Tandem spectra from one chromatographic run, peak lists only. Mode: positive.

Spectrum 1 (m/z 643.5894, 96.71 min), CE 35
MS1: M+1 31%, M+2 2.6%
mz_values: [209.190, 300.076, 347.336, 349.341, 355.255, 371.383, 391.182, 411.360, 434.418, 439.262, 440.446, 442.379, 445.370, 450.502, 479.343, 481.335, 531.693, 554.229, 564.707, 567.424, 583.711, 589.713, 601.442, 611.713, 624.796, 625.432, 626.493, 629.518]
intensity_values: [313, 448, 291, 270, 338, 401, 199, 245, 268, 222, 245, 221, 450, 199, 540, 313, 564, 220, 336, 520, 244, 519, 403, 358, 450, 1000, 384, 359]

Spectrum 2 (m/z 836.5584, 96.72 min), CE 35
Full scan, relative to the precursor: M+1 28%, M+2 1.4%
mz_values: [263.150, 313.297, 337.407, 338.234, 465.304, 539.340, 540.348, 563.390, 575.607, 576.605, 783.848, 801.513, 818.786, 819.724]
intensity_values: [72, 1000, 443, 47, 82, 972, 133, 249, 750, 165, 66, 195, 51, 201]

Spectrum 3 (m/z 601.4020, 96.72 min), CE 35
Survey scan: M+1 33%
mz_values: [326.249, 343.346, 355.372, 415.242, 416.433, 483.487, 548.480, 565.462, 566.540, 583.430]
intensity_values: [68, 715, 114, 426, 54, 40, 55, 76, 81, 1000]

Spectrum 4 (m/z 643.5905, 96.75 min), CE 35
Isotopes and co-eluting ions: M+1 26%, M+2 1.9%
mz_values: [269.142, 277.224, 300.208, 329.153, 370.921, 378.944, 397.179, 408.392, 446.115, 451.075, 489.270, 502.494, 518.562, 544.326, 545.018, 559.673, 563.390, 571.836, 580.941, 584.283, 586.459, 594.285, 597.025, 610.769, 611.769, 614.979, 625.554, 626.254]
intensity_values: [69, 64, 69, 69, 53, 107, 64, 75, 101, 128, 64, 58, 59, 81, 97, 86, 91, 69, 58, 113, 86, 64, 64, 69, 86, 127, 1000, 147]

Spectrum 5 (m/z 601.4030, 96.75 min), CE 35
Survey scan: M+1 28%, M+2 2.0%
mz_values: [343.317, 355.312, 415.286, 416.299, 471.222, 483.526, 548.398, 565.594, 566.507, 583.529]
intensity_values: [458, 101, 214, 63, 60, 81, 57, 48, 49, 1000]

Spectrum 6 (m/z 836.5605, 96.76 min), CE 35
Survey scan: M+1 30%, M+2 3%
mz_values: [263.271, 313.263, 337.292, 338.374, 465.215, 539.339, 540.416, 563.386, 575.584, 576.607, 783.592, 801.124, 801.732, 802.553, 818.844, 819.532]
intensity_values: [81, 1000, 408, 87, 62, 683, 183, 131, 566, 107, 41, 43, 122, 70, 68, 153]

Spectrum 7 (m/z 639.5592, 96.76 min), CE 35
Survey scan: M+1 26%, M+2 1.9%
mz_values: [187.014, 205.046, 219.069, 233.065, 319.307, 330.857, 369.234, 371.418, 387.451, 388.674, 389.334, 406.480, 407.126, 467.286, 572.806, 603.879, 607.394, 611.564, 620.825, 621.472]
intensity_values: [51, 60, 62, 72, 73, 42, 198, 107, 248, 187, 1000, 307, 393, 50, 42, 62, 61, 368, 162, 995]

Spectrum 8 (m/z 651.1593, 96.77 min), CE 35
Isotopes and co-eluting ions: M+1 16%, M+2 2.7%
mz_values: [271.121, 433.140, 519.162, 565.149, 632.769]
intensity_values: [1000, 51, 760, 71, 75]

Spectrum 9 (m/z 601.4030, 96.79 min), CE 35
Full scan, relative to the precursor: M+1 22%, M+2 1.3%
mz_values: [343.315, 355.346, 415.203, 483.465, 548.586, 565.488, 566.537, 583.440]
intensity_values: [371, 62, 207, 99, 84, 58, 47, 1000]

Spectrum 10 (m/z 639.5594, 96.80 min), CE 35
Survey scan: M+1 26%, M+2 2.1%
mz_values: [205.024, 219.032, 310.294, 371.367, 373.345, 387.218, 389.300, 406.931, 409.651, 429.524, 543.561, 565.296, 595.409, 603.370, 604.286, 607.659, 611.580, 621.383]
intensity_values: [137, 139, 40, 152, 71, 464, 798, 516, 65, 60, 49, 60, 45, 177, 185, 63, 96, 1000]

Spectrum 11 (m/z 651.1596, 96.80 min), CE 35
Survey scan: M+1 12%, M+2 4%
mz_values: [271.098, 433.060, 519.191, 565.226, 632.477, 633.421]
intensity_values: [1000, 78, 655, 70, 96, 89]

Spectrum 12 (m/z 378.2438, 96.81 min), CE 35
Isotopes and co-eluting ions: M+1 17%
mz_values: [174.013, 175.095, 186.086, 187.944, 196.074, 197.993, 199.111, 200.167, 202.117, 224.196, 238.201, 239.178, 240.186, 254.063, 255.125, 266.161, 267.165, 268.185, 270.248, 272.272, 273.257, 278.126, 279.167, 280.134, 281.138, 292.248, 294.270, 295.278]
intensity_values: [292, 60, 71, 187, 51, 193, 79, 49, 66, 126, 68, 55, 80, 143, 57, 243, 79, 94, 49, 939, 312, 1000, 535, 674, 261, 64, 282, 128]

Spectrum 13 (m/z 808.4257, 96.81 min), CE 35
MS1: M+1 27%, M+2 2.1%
mz_values: [483.426, 500.493, 501.455, 502.472, 558.556, 559.586, 560.547, 568.473, 584.461, 612.478, 613.558, 630.499, 643.600, 646.402, 670.432, 671.482, 687.531, 688.676, 715.430, 716.537, 733.520, 734.598, 744.624, 746.052, 746.848, 772.450, 790.508, 791.549]
intensity_values: [152, 318, 246, 160, 484, 164, 105, 119, 120, 432, 205, 197, 97, 96, 127, 106, 358, 148, 356, 137, 288, 113, 143, 108, 203, 147, 1000, 446]

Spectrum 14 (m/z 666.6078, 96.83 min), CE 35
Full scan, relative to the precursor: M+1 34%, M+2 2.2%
mz_values: [231.136, 262.181, 312.344, 315.147, 371.080, 459.014, 473.225, 502.504, 523.491, 537.623, 542.200, 550.835, 554.095, 571.809, 574.088, 591.115, 599.590, 603.498, 607.533, 609.498, 616.680, 617.393, 620.133, 622.608, 624.829, 630.878, 648.832, 649.719]
intensity_values: [109, 140, 158, 109, 151, 90, 85, 252, 78, 179, 102, 174, 90, 73, 84, 157, 115, 121, 151, 108, 258, 78, 84, 259, 96, 339, 1000, 225]

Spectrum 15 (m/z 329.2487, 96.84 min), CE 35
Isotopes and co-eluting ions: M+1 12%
mz_values: [109.031, 123.095, 136.938, 149.003, 150.979, 163.023, 165.074, 175.077, 177.039, 179.067, 189.056, 191.109, 192.133, 203.147, 205.197, 217.139, 219.121, 231.196, 233.212, 245.071, 246.135, 247.113, 250.197, 259.176, 273.254, 286.239, 310.205, 311.316]
intensity_values: [86, 54, 1000, 82, 406, 158, 167, 63, 272, 125, 80, 852, 53, 59, 255, 131, 51, 66, 64, 122, 64, 84, 53, 63, 55, 106, 567, 356]

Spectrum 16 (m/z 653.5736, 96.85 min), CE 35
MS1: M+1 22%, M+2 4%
mz_values: [201.057, 229.141, 271.155, 272.069, 273.080, 355.427, 383.335, 389.340, 401.168, 403.489, 407.307, 521.278, 604.287, 635.084, 635.736]
intensity_values: [42, 70, 94, 78, 105, 68, 368, 52, 88, 57, 50, 111, 89, 136, 1000]

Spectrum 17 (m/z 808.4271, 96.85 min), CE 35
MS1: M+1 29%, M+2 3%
mz_values: [483.494, 500.394, 501.470, 502.497, 540.565, 558.470, 559.437, 560.494, 566.612, 584.562, 612.437, 613.530, 630.436, 646.586, 669.408, 670.482, 687.500, 715.404, 716.515, 733.449, 734.582, 744.555, 746.526, 747.606, 762.452, 772.518, 790.492, 791.581]
intensity_values: [131, 246, 263, 109, 129, 496, 174, 163, 99, 122, 496, 146, 283, 102, 139, 105, 310, 353, 155, 241, 136, 117, 250, 140, 113, 130, 1000, 461]

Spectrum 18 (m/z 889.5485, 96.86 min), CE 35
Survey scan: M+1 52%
mz_values: [551.393, 552.367, 553.387, 611.303, 612.316, 613.370, 862.638, 863.765]
intensity_values: [219, 411, 90, 523, 1000, 267, 225, 117]

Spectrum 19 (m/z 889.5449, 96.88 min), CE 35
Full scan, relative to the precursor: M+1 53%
mz_values: [550.547, 551.373, 610.289, 611.356, 860.915, 861.700]
intensity_values: [84, 430, 188, 1000, 42, 165]

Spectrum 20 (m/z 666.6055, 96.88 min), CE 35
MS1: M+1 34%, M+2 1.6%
mz_values: [290.972, 296.348, 337.013, 379.361, 429.153, 442.257, 444.377, 476.517, 490.316, 512.734, 525.107, 537.542, 556.266, 558.369, 590.682, 599.738, 603.501, 604.922, 606.840, 612.989, 617.313, 623.513, 625.234, 631.369, 645.100, 648.411, 649.463, 656.732]
intensity_values: [117, 104, 111, 179, 87, 118, 111, 120, 92, 99, 99, 216, 99, 111, 207, 111, 203, 209, 266, 105, 99, 118, 183, 184, 143, 1000, 301, 92]

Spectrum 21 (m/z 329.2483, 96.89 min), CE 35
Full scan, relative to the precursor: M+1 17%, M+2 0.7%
mz_values: [109.027, 123.006, 136.967, 149.013, 151.083, 162.976, 165.044, 175.128, 177.145, 179.116, 189.109, 191.123, 192.164, 203.195, 205.101, 215.213, 217.065, 231.102, 233.164, 245.053, 246.163, 247.241, 250.312, 259.137, 273.302, 286.296, 310.239, 311.342]
intensity_values: [115, 58, 1000, 86, 384, 207, 163, 76, 382, 104, 79, 940, 78, 96, 283, 49, 157, 102, 91, 157, 75, 85, 56, 113, 73, 65, 718, 257]

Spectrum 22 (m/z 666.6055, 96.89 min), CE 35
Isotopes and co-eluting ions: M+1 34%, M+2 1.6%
mz_values: [225.157, 233.213, 333.020, 337.243, 341.129, 381.013, 384.461, 389.470, 397.289, 399.876, 407.196, 499.074, 536.144, 565.709, 569.579, 575.342, 579.651, 582.308, 585.216, 599.600, 607.444, 621.082, 636.099, 648.908, 649.563, 653.014, 657.968, 658.659]
intensity_values: [131, 136, 81, 159, 145, 88, 102, 292, 95, 145, 89, 212, 151, 88, 95, 81, 218, 124, 131, 155, 95, 309, 131, 439, 1000, 138, 115, 123]

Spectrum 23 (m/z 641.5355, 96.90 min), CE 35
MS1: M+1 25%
mz_values: [197.060, 205.218, 215.122, 371.317, 388.289, 389.299, 390.296, 391.318, 407.024, 431.398, 449.236, 475.408, 487.436, 489.516, 501.587, 503.582, 515.509, 517.480, 529.565, 543.509, 545.623, 557.606, 559.480, 571.510, 585.630, 594.991, 622.572, 623.466]
intensity_values: [709, 138, 167, 121, 198, 244, 356, 112, 150, 325, 1000, 282, 118, 727, 406, 597, 260, 190, 380, 362, 252, 314, 285, 133, 290, 104, 384, 674]

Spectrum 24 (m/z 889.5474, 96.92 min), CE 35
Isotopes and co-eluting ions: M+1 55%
mz_values: [550.539, 551.375, 610.410, 611.346, 861.716]
intensity_values: [99, 462, 250, 1000, 182]

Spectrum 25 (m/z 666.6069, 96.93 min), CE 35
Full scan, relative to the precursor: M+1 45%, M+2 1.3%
mz_values: [224.981, 233.005, 366.448, 398.465, 411.967, 424.397, 425.960, 431.388, 432.524, 436.283, 501.005, 542.449, 549.109, 590.527, 602.875, 604.638, 605.698, 610.731, 619.357, 620.224, 624.705, 625.587, 630.782, 648.006, 648.634, 649.460]
intensity_values: [73, 163, 117, 94, 117, 140, 184, 95, 106, 229, 95, 106, 227, 400, 212, 498, 178, 173, 106, 240, 222, 129, 303, 697, 1000, 389]

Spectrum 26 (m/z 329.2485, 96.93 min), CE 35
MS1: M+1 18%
mz_values: [109.031, 122.879, 135.108, 136.934, 149.086, 151.079, 163.014, 165.103, 175.085, 177.165, 179.123, 189.110, 191.037, 192.138, 203.040, 205.158, 217.071, 219.047, 231.125, 233.196, 245.221, 246.131, 247.178, 259.272, 273.242, 286.226, 310.194, 311.231]
intensity_values: [100, 93, 59, 995, 101, 396, 178, 181, 62, 344, 118, 128, 1000, 80, 92, 267, 132, 74, 141, 94, 134, 63, 97, 103, 93, 69, 638, 210]

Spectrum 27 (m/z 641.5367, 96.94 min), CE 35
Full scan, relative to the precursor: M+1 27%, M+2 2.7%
mz_values: [197.039, 205.166, 215.033, 388.334, 389.157, 390.282, 391.435, 407.106, 431.323, 449.291, 463.431, 475.305, 487.380, 489.521, 501.542, 503.596, 515.434, 517.448, 529.533, 543.556, 545.447, 557.324, 559.432, 571.495, 585.546, 612.697, 622.638, 623.575]
intensity_values: [1000, 159, 330, 277, 329, 583, 139, 134, 575, 842, 202, 524, 182, 821, 623, 641, 322, 233, 558, 380, 479, 415, 338, 238, 417, 137, 456, 889]

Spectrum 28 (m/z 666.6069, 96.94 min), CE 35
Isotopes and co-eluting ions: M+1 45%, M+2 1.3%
mz_values: [287.136, 361.422, 373.112, 387.383, 395.017, 406.691, 415.291, 428.975, 429.969, 443.368, 477.490, 549.627, 566.697, 571.891, 605.615, 611.369, 617.951, 623.698, 631.820, 636.838, 644.594, 649.469, 650.470]
intensity_values: [50, 53, 103, 83, 65, 54, 92, 43, 57, 65, 68, 61, 43, 69, 43, 100, 53, 86, 75, 57, 50, 1000, 245]

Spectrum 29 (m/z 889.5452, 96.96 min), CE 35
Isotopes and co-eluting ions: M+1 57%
mz_values: [550.548, 551.397, 583.471, 610.601, 611.364, 860.929, 861.789]
intensity_values: [87, 479, 45, 270, 1000, 45, 194]

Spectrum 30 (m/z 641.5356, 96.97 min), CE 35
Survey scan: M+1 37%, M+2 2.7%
mz_values: [179.116, 197.077, 205.072, 215.035, 311.202, 388.275, 389.361, 390.289, 407.887, 431.323, 449.167, 461.334, 463.444, 475.392, 487.444, 489.548, 501.563, 503.568, 517.469, 529.446, 543.621, 545.445, 557.671, 559.499, 571.470, 585.466, 622.723, 623.718]
intensity_values: [99, 854, 156, 253, 109, 116, 309, 190, 221, 323, 1000, 94, 149, 356, 132, 642, 318, 385, 94, 294, 294, 360, 269, 281, 234, 239, 406, 574]

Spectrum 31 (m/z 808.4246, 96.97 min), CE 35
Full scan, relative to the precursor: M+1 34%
mz_values: [483.550, 499.452, 500.453, 501.477, 540.607, 558.456, 560.611, 566.563, 568.609, 576.578, 584.485, 586.528, 594.412, 612.543, 630.526, 646.479, 669.473, 671.672, 687.596, 705.429, 715.398, 733.400, 744.573, 746.545, 762.631, 772.594, 789.898, 790.606]
intensity_values: [114, 62, 248, 188, 115, 476, 115, 87, 129, 64, 129, 106, 69, 439, 158, 121, 116, 70, 280, 93, 319, 286, 103, 210, 74, 139, 121, 1000]

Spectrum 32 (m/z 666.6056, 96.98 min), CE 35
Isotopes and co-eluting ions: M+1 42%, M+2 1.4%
mz_values: [320.148, 321.252, 325.260, 339.270, 367.202, 381.270, 387.221, 407.147, 425.268, 439.427, 458.344, 492.836, 494.534, 523.546, 533.478, 534.723, 553.530, 565.480, 573.554, 575.444, 579.594, 607.519, 609.242, 623.752, 639.319, 642.323, 648.915, 649.547]
intensity_values: [73, 51, 42, 47, 83, 60, 52, 109, 69, 116, 51, 51, 60, 51, 56, 52, 65, 147, 69, 51, 151, 255, 74, 133, 56, 53, 307, 1000]

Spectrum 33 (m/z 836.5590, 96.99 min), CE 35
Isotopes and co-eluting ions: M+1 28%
mz_values: [262.829, 313.309, 322.362, 349.179, 520.866, 521.711, 539.350, 551.300, 563.396, 575.530, 593.724, 615.655, 636.447, 648.892, 718.441, 792.488, 800.882, 801.594, 817.797, 818.594]
intensity_values: [43, 1000, 75, 47, 47, 40, 776, 67, 419, 662, 66, 40, 40, 50, 40, 56, 64, 305, 170, 425]

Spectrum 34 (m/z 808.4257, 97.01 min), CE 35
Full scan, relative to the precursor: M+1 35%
mz_values: [446.479, 483.592, 499.375, 500.474, 501.446, 540.552, 558.459, 560.589, 566.531, 568.585, 584.547, 586.545, 602.646, 612.464, 630.544, 646.633, 652.272, 669.495, 671.639, 687.509, 705.527, 715.487, 733.472, 744.516, 746.482, 762.573, 772.581, 790.449]
intensity_values: [58, 90, 64, 268, 162, 135, 533, 119, 70, 116, 133, 84, 63, 444, 167, 69, 71, 99, 71, 317, 102, 272, 280, 85, 252, 82, 134, 1000]

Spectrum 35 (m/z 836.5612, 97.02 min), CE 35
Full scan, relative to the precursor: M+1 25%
mz_values: [263.166, 313.332, 332.876, 337.360, 435.340, 458.329, 483.810, 489.140, 511.346, 539.407, 563.332, 575.629, 581.055, 635.330, 637.180, 661.844, 706.748, 719.789, 747.594, 801.412, 818.784, 819.583]
intensity_values: [86, 1000, 43, 518, 46, 44, 59, 80, 63, 962, 303, 978, 41, 51, 53, 44, 43, 54, 45, 228, 373, 48]

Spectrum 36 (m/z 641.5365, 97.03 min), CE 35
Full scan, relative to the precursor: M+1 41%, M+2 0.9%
mz_values: [196.982, 205.154, 215.130, 371.164, 431.355, 432.459, 449.164, 450.197, 475.375, 476.325, 489.468, 490.576, 501.389, 503.565, 504.551, 515.473, 516.594, 517.656, 529.566, 530.564, 543.425, 544.506, 558.404, 559.477, 560.500, 585.586, 623.542, 624.573]
intensity_values: [1000, 168, 188, 236, 220, 182, 576, 583, 266, 201, 477, 425, 317, 447, 245, 187, 174, 199, 315, 315, 298, 270, 195, 170, 217, 241, 544, 601]

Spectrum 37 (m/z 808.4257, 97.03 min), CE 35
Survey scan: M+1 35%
mz_values: [483.435, 500.491, 501.487, 502.507, 540.363, 558.492, 559.486, 560.563, 566.516, 568.514, 584.359, 612.445, 613.549, 630.482, 646.452, 669.519, 687.478, 688.576, 715.412, 716.479, 733.461, 734.551, 744.579, 746.581, 762.556, 772.479, 790.505, 791.494]
intensity_values: [98, 276, 247, 112, 108, 444, 183, 114, 85, 89, 124, 395, 168, 173, 80, 85, 293, 147, 292, 140, 248, 98, 81, 217, 95, 138, 1000, 339]

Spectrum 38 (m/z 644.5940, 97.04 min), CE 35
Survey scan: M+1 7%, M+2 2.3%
mz_values: [197.168, 239.277, 302.105, 357.356, 392.120, 413.382, 441.145, 451.354, 452.056, 454.195, 459.274, 477.371, 489.537, 491.736, 493.397, 524.456, 562.819, 573.345, 577.362, 597.918, 601.316, 602.827, 610.075, 613.209, 625.923, 626.782, 627.691, 628.963]
intensity_values: [64, 42, 45, 54, 42, 387, 45, 42, 50, 42, 1000, 42, 45, 84, 44, 44, 56, 105, 71, 42, 73, 73, 121, 66, 269, 173, 73, 81]

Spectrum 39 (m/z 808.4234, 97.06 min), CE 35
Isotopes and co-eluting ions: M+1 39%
mz_values: [446.491, 483.480, 500.505, 501.451, 514.465, 540.574, 558.462, 560.525, 566.561, 568.522, 584.597, 586.533, 612.495, 630.436, 643.590, 646.403, 652.473, 669.467, 671.508, 687.452, 705.581, 715.416, 733.406, 744.538, 746.598, 762.465, 772.508, 790.500]
intensity_values: [69, 113, 253, 141, 66, 130, 458, 131, 99, 129, 98, 65, 444, 173, 66, 63, 60, 130, 84, 344, 75, 309, 327, 89, 291, 67, 151, 1000]

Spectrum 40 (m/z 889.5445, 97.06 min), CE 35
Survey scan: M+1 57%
mz_values: [551.328, 552.353, 611.305, 612.326, 861.695, 862.740]
intensity_values: [396, 118, 1000, 236, 143, 75]

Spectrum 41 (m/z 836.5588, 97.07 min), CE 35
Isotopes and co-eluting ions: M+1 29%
mz_values: [313.301, 337.315, 465.165, 489.356, 539.314, 563.427, 575.649, 598.179, 761.521, 765.565, 789.618, 801.537, 817.532, 818.523, 819.696]
intensity_values: [991, 336, 90, 46, 1000, 318, 921, 41, 57, 57, 80, 314, 50, 196, 143]

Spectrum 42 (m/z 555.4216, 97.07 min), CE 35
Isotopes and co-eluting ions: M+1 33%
mz_values: [265.241, 267.292, 279.219, 307.276, 349.425, 351.356, 363.219, 365.323, 375.366, 391.336, 401.417, 403.451, 405.384, 415.366, 416.326, 417.383, 419.451, 429.402, 431.346, 443.467, 457.353, 471.032, 471.677, 473.401, 485.324, 499.497, 513.606, 537.386]
intensity_values: [130, 111, 147, 113, 141, 119, 1000, 409, 110, 123, 100, 274, 343, 248, 112, 280, 171, 212, 205, 210, 401, 107, 106, 211, 124, 239, 133, 145]

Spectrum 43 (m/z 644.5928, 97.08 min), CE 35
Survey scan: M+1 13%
mz_values: [197.195, 198.891, 248.186, 359.399, 413.375, 436.303, 443.817, 459.336, 463.314, 546.516, 547.680, 561.135, 564.531, 572.097, 573.730, 584.135, 595.203, 598.300, 612.733, 626.449, 627.281, 628.422]
intensity_values: [41, 159, 41, 43, 252, 55, 40, 1000, 61, 65, 40, 40, 41, 47, 59, 63, 41, 127, 103, 276, 214, 48]

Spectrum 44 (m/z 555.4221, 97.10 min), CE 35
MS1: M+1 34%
mz_values: [265.206, 291.176, 335.362, 351.423, 363.253, 364.444, 365.348, 375.343, 377.406, 379.375, 389.301, 403.390, 405.249, 415.303, 416.401, 417.477, 419.383, 429.482, 431.438, 443.405, 445.500, 457.467, 471.508, 473.417, 499.518, 512.465, 527.495, 537.465]
intensity_values: [96, 89, 95, 119, 1000, 90, 262, 87, 148, 111, 107, 240, 272, 274, 97, 219, 113, 141, 135, 220, 118, 320, 202, 106, 178, 92, 114, 180]

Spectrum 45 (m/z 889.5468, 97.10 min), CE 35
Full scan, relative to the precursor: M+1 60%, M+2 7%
mz_values: [551.333, 552.457, 611.313, 612.309, 861.665, 862.660]
intensity_values: [411, 110, 1000, 257, 139, 68]

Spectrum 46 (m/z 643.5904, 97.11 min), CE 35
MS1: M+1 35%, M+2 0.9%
mz_values: [198.093, 214.971, 335.826, 427.265, 435.000, 450.364, 451.390, 459.696, 469.438, 477.508, 490.497, 491.507, 503.542, 504.804, 505.526, 517.516, 531.641, 547.523, 559.524, 561.615, 572.490, 583.488, 587.601, 606.382, 608.503, 609.540, 625.339, 626.245]
intensity_values: [123, 76, 138, 68, 82, 67, 159, 68, 68, 90, 108, 151, 207, 100, 64, 161, 113, 86, 104, 109, 61, 63, 197, 68, 131, 71, 1000, 265]

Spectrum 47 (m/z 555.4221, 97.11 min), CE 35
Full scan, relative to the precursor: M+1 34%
mz_values: [351.337, 363.295, 364.293, 365.339, 371.302, 377.345, 379.410, 389.399, 403.373, 405.363, 415.363, 416.387, 417.375, 418.511, 419.488, 429.395, 431.425, 443.496, 445.453, 457.373, 471.453, 485.459, 486.513, 499.483, 512.486, 513.473, 527.548, 537.573]
intensity_values: [121, 1000, 282, 405, 329, 156, 110, 106, 212, 276, 211, 136, 172, 118, 133, 210, 175, 213, 116, 402, 196, 112, 111, 219, 112, 183, 108, 111]

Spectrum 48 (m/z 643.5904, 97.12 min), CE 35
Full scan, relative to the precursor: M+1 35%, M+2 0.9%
mz_values: [207.147, 373.216, 383.337, 385.458, 413.420, 415.294, 432.452, 459.366, 467.722, 514.280, 598.360, 606.416, 609.285, 626.410, 627.339, 635.288]
intensity_values: [166, 44, 113, 45, 358, 86, 52, 1000, 47, 64, 149, 57, 121, 484, 346, 59]

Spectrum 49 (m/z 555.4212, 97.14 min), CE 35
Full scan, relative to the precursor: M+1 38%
mz_values: [265.265, 279.217, 335.263, 349.224, 351.388, 363.335, 365.349, 375.439, 377.292, 401.324, 403.402, 405.390, 415.454, 417.377, 419.457, 429.316, 431.403, 443.433, 445.452, 456.452, 457.435, 471.412, 473.455, 485.314, 499.487, 512.444, 513.579, 537.517]
intensity_values: [128, 117, 112, 106, 130, 1000, 325, 127, 122, 115, 268, 313, 219, 232, 156, 204, 143, 236, 115, 105, 356, 185, 153, 160, 225, 117, 198, 135]

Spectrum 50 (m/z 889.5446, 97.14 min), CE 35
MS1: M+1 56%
mz_values: [551.349, 552.422, 611.315, 612.364, 861.674, 862.782]
intensity_values: [401, 117, 1000, 245, 148, 71]

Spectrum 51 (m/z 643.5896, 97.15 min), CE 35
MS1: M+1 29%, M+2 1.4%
mz_values: [198.039, 210.939, 254.978, 282.167, 318.269, 356.310, 365.271, 392.338, 410.147, 446.362, 449.811, 463.268, 465.432, 476.795, 478.814, 483.329, 491.366, 497.698, 501.532, 503.567, 505.456, 587.841, 598.219, 601.899, 607.532, 625.159, 625.968, 626.657]
intensity_values: [92, 76, 71, 114, 97, 97, 107, 71, 164, 71, 240, 77, 109, 130, 141, 87, 107, 97, 75, 93, 76, 193, 92, 360, 127, 1000, 175, 82]

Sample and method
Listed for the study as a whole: Petroselinum crispum, blank sample
Mass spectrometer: LTQ-FT (Thermo Fisher Scientific)
This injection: cultivar: Paramount; treatment: cultivation shelf grown; organism: Petroselinum crispum; tissue: root
Data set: LC-MS analysis of parsley
Accession: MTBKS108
